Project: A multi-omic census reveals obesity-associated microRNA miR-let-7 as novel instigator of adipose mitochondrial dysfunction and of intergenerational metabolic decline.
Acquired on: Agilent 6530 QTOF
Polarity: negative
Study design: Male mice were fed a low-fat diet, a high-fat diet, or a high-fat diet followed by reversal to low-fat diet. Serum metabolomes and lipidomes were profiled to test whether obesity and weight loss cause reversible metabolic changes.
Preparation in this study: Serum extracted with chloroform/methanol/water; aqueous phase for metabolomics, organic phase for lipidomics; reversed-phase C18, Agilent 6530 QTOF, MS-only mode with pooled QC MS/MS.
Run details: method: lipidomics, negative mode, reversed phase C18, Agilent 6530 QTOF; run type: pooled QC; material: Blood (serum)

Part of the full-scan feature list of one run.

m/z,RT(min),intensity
375.211,2.78,1.8e3
666.426,2.78,1.7e3
765.233,2.78,1.6e3
520.232,2.78,1.5e3
541.217,2.78,1.3e3
985.456,2.78,1.1e3
459.213,2.79,2.6e3
883.674,2.79,2.4e3
620.365,2.79,2.3e3
281.373,2.79,1.4e3
555.251,2.79,1.3e3
1047.681,2.79,1.2e3
459.289,2.79,1.1e3
573.242,2.80,2.8e3
821.479,2.80,2.8e3
495.366,2.80,2.6e3
657.438,2.80,2.3e3
328.381,2.80,2.2e3
903.452,2.80,2.2e3
965.676,2.80,1.9e3
909.469,2.80,1.5e3
503.251,2.80,1.5e3
900.525,2.80,1.4e3
848.532,2.80,1.3e3
421.251,2.81,2.3e3
1038.738,2.81,2.1e3
931.669,2.81,1.5e3
737.821,2.81,1.4e3
621.357,2.81,1.4e3
759.454,2.81,1.4e3
433.326,2.81,1.4e3
655.244,2.81,1.3e3
679.432,2.81,1.2e3
787.446,2.81,1.2e3
693.429,2.81,1.1e3
769.461,2.82,2.9e3
677.451,2.82,2.5e3
1200.235,2.82,2.2e3
469.261,2.82,1.5e3
365.214,2.82,1.4e3
